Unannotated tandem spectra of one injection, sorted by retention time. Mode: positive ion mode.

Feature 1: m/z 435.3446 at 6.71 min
(179.0707 6) / (193.0850 7) / (209.0775 12) /
(235.0952 4) / (247.2242 4) / (251.0892 4) /
(307.1176 5) / (317.1729 4) / (349.1667 5) /
(391.3420 8) / (397.3085 5) / (433.2685 4) /
(435.3443 100)

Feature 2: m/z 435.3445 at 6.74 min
(193.0810 41) / (235.1312 35) / (433.2238 56) /
(433.2545 61) / (433.3526 56) / (435.3461 100)

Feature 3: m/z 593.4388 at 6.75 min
(155.0659 2) / (163.0746 2) / (165.0529 1) /
(197.0811 1) / (221.1125 1) / (269.1358 36) /
(270.1382 6) / (296.2912 2) / (299.0651 1) /
(311.1840 4) / (325.3129 2) / (461.3600 23) /
(462.3629 10) / (463.3696 1) / (590.4373 5) /
(590.4874 4) / (591.4236 3) / (591.4561 4) /
(593.4393 100)

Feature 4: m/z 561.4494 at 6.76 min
(167.0875 2) / (181.0819 2) / (239.1282 2) /
(239.1608 2) / (275.1563 1) / (278.1774 4) /
(293.1798 2) / (308.2919 2) / (321.2423 6) /
(322.2390 1) / (519.4020 1) / (521.3839 3) /
(558.4949 2) / (559.3736 3) / (559.4269 4) /
(561.4500 100)

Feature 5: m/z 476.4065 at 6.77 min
(170.1544 4) / (179.0663 2) / (192.1344 7) /
(208.1871 2) / (226.2174 3) / (251.1240 2) /
(419.2922 1) / (473.3437 13) / (474.3507 5) /
(474.4496 2) / (476.4083 100)

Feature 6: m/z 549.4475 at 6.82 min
(153.1289 6) / (163.1492 13) / (167.0858 62) /
(181.0764 7) / (191.1766 6) / (207.1378 9) /
(209.1161 8) / (211.1311 7) / (225.1484 14) /
(251.1248 14) / (253.1379 7) / (263.2363 6) /
(267.1586 8) / (281.1716 7) / (293.1732 9) /
(298.3452 6) / (319.2243 6) / (324.3286 24) /
(347.2902 7) / (546.4019 31) / (547.4336 98) /
(549.4507 100)

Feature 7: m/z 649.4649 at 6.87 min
(251.1268 19) / (252.1274 5) / (285.2788 100) /
(303.2924 20) / (355.2596 7) / (365.1905 16) /
(421.3299 7) / (535.3966 33) / (536.3965 12) /
(649.4655 82)

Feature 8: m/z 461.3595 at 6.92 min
(181.0838 25) / (195.0583 34) / (299.0591 20) /
(421.3257 24) / (459.3406 18) / (461.3569 100)

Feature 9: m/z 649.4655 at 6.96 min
(227.1797 4) / (245.1501 4) / (251.1265 20) /
(285.2789 100) / (286.2828 7) / (303.2896 14) /
(319.2024 3) / (338.2549 4) / (355.2623 15) /
(365.1915 16) / (397.3115 8) / (421.3277 12) /
(422.3261 5) / (535.3989 27) / (536.4025 12) /
(647.4415 8) / (649.4652 94)

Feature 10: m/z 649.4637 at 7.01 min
(147.1134 3) / (209.1320 3) / (213.1539 3) /
(245.1534 8) / (251.1241 25) / (252.1367 4) /
(273.1897 3) / (285.2782 71) / (303.2865 8) /
(319.2433 6) / (337.2589 4) / (354.2625 4) /
(355.2627 17) / (365.1917 20) / (366.1967 6) /
(397.3126 7) / (398.3141 4) / (421.3309 5) /
(535.3969 20) / (536.4024 5) / (647.4505 5) /
(649.4624 100)

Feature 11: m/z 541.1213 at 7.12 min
(147.0648 1) / (149.0450 1) / (167.0548 2) /
(169.0524 1) / (181.0851 1) / (221.0819 1) /
(225.0414 1) / (239.0958 1) / (241.0930 1) /
(268.2660 1) / (281.0492 1) / (283.0483 2) /
(299.0615 2) / (300.0620 3) / (301.0588 5) /
(302.0625 1) / (344.9770 1) / (346.9725 1) /
(361.0271 1) / (417.0304 1) / (418.0329 1) /
(541.1213 100)

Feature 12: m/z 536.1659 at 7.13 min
(147.0656 17) / (149.0443 31) / (150.0479 4) /
(167.0550 26) / (223.0657 7) / (225.0427 10) /
(239.0942 12) / (281.0508 37) / (282.0515 9) /
(283.0436 5) / (299.0625 100) / (300.0624 30) /
(301.0604 17) / (326.9666 5) / (341.0150 5) /
(344.9752 25) / (345.9774 9) / (346.9751 4) /
(359.0267 13) / (415.0378 21) / (416.0357 6) /
(533.3920 4)

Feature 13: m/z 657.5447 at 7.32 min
(145.0998 4) / (147.1176 3) / (159.1153 7) /
(213.1644 8) / (245.1539 11) / (247.1676 6) /
(261.1846 4) / (319.2428 5) / (337.2534 9) /
(355.2632 100) / (356.2675 26) / (357.2668 4) /
(386.3420 16) / (387.3439 4) / (655.4887 6)

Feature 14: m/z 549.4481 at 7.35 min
(161.1308 8) / (193.0119 7) / (193.0827 5) /
(251.1211 5) / (293.2062 11) / (295.1172 6) /
(310.3071 8) / (328.3190 17) / (329.3282 6) /
(377.2650 8) / (546.3640 7) / (546.4035 20) /
(546.4608 9) / (547.2531 5) / (547.3763 16) /
(547.4113 18) / (547.4385 15) / (549.4477 100)

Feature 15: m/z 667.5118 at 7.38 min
(369.2233 3) / (383.2408 74) / (384.2433 15) /
(664.4674 8) / (664.5197 6) / (665.4432 3) /
(665.5286 3) / (667.5098 100)

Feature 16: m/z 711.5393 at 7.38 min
(181.0806 4) / (209.0803 4) / (237.1095 5) /
(291.1638 4) / (295.1499 4) / (353.1974 3) /
(355.2649 6) / (397.3153 8) / (399.1911 3) /
(411.3252 3) / (413.2459 4) / (427.2680 46) /
(428.2740 9) / (455.3173 10) / (456.3194 4) /
(674.4508 4) / (708.4959 14) / (709.4507 3) /
(709.4966 6) / (709.5613 11) / (711.5438 100)

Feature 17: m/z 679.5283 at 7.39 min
(209.0763 2) / (251.1223 2) / (253.1000 1) /
(279.1553 1) / (309.1989 2) / (323.1490 1) /
(391.2839 4) / (392.2433 1) / (393.2316 1) /
(395.2557 28) / (396.2569 9) / (397.2586 14) /
(398.2561 3) / (465.3207 1) / (535.3984 3) /
(547.4037 2) / (640.4854 3) / (641.4971 1) /
(676.4790 3) / (677.3942 1) / (677.4950 27) /
(679.5245 100)

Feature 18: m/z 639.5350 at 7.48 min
(147.1149 6) / (195.1010 5) / (209.0783 7) /
(213.1639 7) / (227.1420 8) / (245.1521 8) /
(247.1720 16) / (267.1181 6) / (319.2302 6) /
(321.2402 6) / (337.2506 6) / (338.3438 19) /
(355.2636 100) / (356.2628 24) / (357.2679 10) /
(637.4968 17)

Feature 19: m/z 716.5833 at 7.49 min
(159.1148 4) / (213.1625 4) / (227.1805 5) /
(228.1459 4) / (241.1992 4) / (245.1529 13) /
(247.1672 5) / (259.1694 4) / (319.2399 4) /
(320.2475 3) / (337.2546 15) / (338.2542 5) /
(355.2635 100) / (356.2664 27) / (357.2736 4) /
(373.2773 4) / (397.3127 13) / (398.3083 4) /
(411.3261 20) / (412.3301 5) / (713.5365 14) /
(714.5356 12)

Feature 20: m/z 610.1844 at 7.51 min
(147.0627 8) / (149.0443 24) / (167.0557 14) /
(221.0834 19) / (239.0940 42) / (240.0954 7) /
(266.9994 13) / (281.0504 10) / (285.0096 34) /
(286.0101 6) / (299.0617 37) / (300.0613 9) /
(301.0591 7) / (310.3110 63) / (311.3119 13) /
(344.9761 11) / (355.0696 100) / (356.0703 37) /
(357.0675 20) / (400.9831 11) / (415.0356 14) /
(418.9940 12)

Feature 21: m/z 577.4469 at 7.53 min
(251.1247 7) / (253.1759 6) / (293.1712 25) /
(421.3289 15) / (422.3301 4) / (535.3989 18) /
(536.3901 6) / (575.4164 83) / (577.4429 100)

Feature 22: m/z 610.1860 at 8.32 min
(144.9819 28) / (281.2467 26) / (295.1523 29) /
(399.3082 38) / (429.3187 27) / (443.3342 43) /
(457.3510 33) / (473.3463 23) / (487.3598 49) /
(501.3773 25) / (517.3702 25) / (519.4401 68) /
(531.3897 40) / (537.4887 62) / (538.5048 38) /
(539.5049 100) / (540.5085 37) / (552.5369 52) /
(553.5378 25) / (561.4898 43) / (575.4151 25) /
(583.4709 29)

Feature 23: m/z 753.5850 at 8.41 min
(243.1225 1) / (750.5889 1) / (751.5134 2) /
(751.6069 4) / (753.5859 100)

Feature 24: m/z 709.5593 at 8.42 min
(237.1118 1) / (707.4898 5) / (707.5782 2) /
(709.5600 100)

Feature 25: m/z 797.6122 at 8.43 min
(795.5389 10) / (795.5912 7) / (797.6140 100)

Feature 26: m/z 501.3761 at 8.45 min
(177.0888 5) / (181.0865 6) / (195.1033 4) /
(501.3765 100)

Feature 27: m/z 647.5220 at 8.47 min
(325.2123 2) / (361.2701 6) / (363.2556 9) /
(364.2587 4) / (449.3589 4) / (463.3762 6) /
(477.3759 2) / (477.3983 2) / (491.4041 3) /
(644.5294 5) / (645.5395 18) / (647.5226 100)

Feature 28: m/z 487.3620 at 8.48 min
(487.3595 100)

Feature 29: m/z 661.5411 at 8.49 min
(321.2390 13) / (323.2542 8) / (405.2955 4) /
(547.4688 22) / (548.4738 10) / (659.5264 22) /
(661.5409 100)

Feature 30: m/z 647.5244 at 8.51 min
(361.2710 10) / (362.2739 3) / (363.2540 7) /
(363.2864 4) / (364.2530 2) / (365.2590 2) /
(449.3647 5) / (463.3821 2) / (477.3931 4) /
(478.3928 2) / (491.4127 2) / (492.4151 2) /
(505.4243 6) / (644.5144 4) / (645.5444 39) /
(647.5242 100)

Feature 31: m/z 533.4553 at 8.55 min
(254.2492 3) / (531.3878 100) / (533.4534 40)

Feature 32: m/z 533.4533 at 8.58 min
(254.2509 3) / (531.3865 100) / (533.4536 49)

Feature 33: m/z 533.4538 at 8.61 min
(531.3863 100) / (533.4533 88)

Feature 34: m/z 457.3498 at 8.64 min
(181.0810 5) / (197.0761 5) / (457.3515 100)

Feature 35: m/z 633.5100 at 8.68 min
(183.0660 6) / (309.2401 6) / (349.2344 19) /
(350.2475 6) / (421.3354 5) / (489.3965 7) /
(631.4454 7) / (633.5059 100)

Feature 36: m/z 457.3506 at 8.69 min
(455.3289 8) / (457.3497 100)

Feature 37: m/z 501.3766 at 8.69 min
(151.0726 5) / (223.0903 6) / (501.3766 100)

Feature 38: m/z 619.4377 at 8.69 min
(540.0071 12) / (617.4219 7) / (617.5138 9) /
(619.4373 100)

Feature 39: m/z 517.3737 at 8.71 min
(515.3545 9) / (517.3715 100)

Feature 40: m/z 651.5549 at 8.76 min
(648.4248 3) / (648.5367 4) / (649.4512 23) /
(649.5399 3) / (651.5538 100)

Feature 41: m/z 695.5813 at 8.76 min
(409.3050 2) / (693.4775 10) / (693.5640 12) /
(695.5805 100)

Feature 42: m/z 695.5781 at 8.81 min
(693.4221 6) / (693.4757 17) / (693.5652 20) /
(695.5782 100)

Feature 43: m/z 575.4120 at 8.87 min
(324.3268 7) / (575.4136 100)

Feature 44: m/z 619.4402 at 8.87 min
(352.3616 13) / (455.9890 5) / (477.9905 5) /
(540.0079 11) / (616.5652 12) / (617.4172 5) /
(617.5688 7) / (619.4388 100)

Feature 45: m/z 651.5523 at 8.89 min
(315.2278 4) / (383.2899 1) / (648.5294 6) /
(649.4500 11) / (649.5391 5) / (651.5558 100)

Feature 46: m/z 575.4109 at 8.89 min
(290.2440 4) / (310.3090 11) / (324.2908 8) /
(324.3258 7) / (572.5120 2) / (573.3813 4) /
(575.4133 100)

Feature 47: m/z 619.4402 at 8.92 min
(350.3423 9) / (351.3441 3) / (352.3582 14) /
(477.9953 5) / (540.0009 6) / (616.5651 7) /
(617.4209 7) / (617.5757 8) / (619.4393 100)

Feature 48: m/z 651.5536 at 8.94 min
(251.1237 1) / (315.2283 5) / (316.2245 1) /
(364.2472 1) / (450.3670 1) / (648.5273 6) /
(649.4474 9) / (649.5336 3) / (651.5527 100)

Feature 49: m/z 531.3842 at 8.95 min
(531.2781 4) / (531.3860 100)

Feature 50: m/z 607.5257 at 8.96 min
(338.3454 6) / (349.1965 3) / (352.3551 5) /
(605.3167 4) / (605.4192 43) / (607.5269 100)

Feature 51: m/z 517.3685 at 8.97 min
(515.3331 4) / (517.3692 100)

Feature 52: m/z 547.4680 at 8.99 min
(268.2685 6) / (286.2705 6) / (545.4019 100) /
(547.4699 65)

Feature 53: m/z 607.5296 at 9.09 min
(163.1536 1) / (322.3121 3) / (324.3249 2) /
(325.3294 1) / (338.3423 1) / (339.3410 1) /
(342.3368 1) / (352.3571 1) / (353.3625 1) /
(356.3519 1) / (605.4240 14) / (607.5292 100)

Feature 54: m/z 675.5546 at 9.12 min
(248.2042 5) / (325.1273 5) / (390.2991 5) /
(391.2884 10) / (477.4010 8) / (673.5434 20) /
(675.5560 100)

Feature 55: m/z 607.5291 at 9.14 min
(193.0851 2) / (268.2709 3) / (324.3292 8) /
(338.3445 23) / (339.3493 5) / (342.3409 5) /
(352.3616 9) / (356.3517 5) / (605.4264 31) /
(607.5297 100)

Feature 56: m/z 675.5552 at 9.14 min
(391.2864 8) / (491.4072 5) / (673.5441 8) /
(675.5576 100)

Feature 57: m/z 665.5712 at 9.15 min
(394.4029 7) / (663.4688 49) / (663.5486 4) /
(665.5729 100)

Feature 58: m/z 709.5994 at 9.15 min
(423.3049 4) / (707.4976 22) / (707.5846 7) /
(709.5977 100)

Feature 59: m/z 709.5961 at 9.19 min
(193.0537 2) / (423.3095 3) / (707.4921 18) /
(707.5797 8) / (709.5967 100)

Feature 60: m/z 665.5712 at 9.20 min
(329.2452 3) / (394.4063 9) / (395.4189 3) /
(662.5450 7) / (663.4650 45) / (663.5455 5) /
(665.5703 100)

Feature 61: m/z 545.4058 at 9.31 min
(545.2905 5) / (545.4048 100)

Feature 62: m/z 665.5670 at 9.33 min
(323.1423 1) / (377.2693 1) / (378.2750 1) /
(394.3999 1) / (395.4124 1) / (662.5402 3) /
(663.4677 11) / (663.5443 2) / (665.5678 100)

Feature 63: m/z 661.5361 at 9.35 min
(311.2902 13) / (377.2619 20) / (394.4074 10) /
(463.3738 8) / (659.5464 5) / (661.5347 100)

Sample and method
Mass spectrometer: maXis
Run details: method: LC-MS/MS, maXis Q-ToF, positive mode; material: synthetic acyl ester mixture with fatty acid C18:0; run type: standard
Dataset: Synthetic mixtures of acyl esters
Tags: acyl esters, lipid
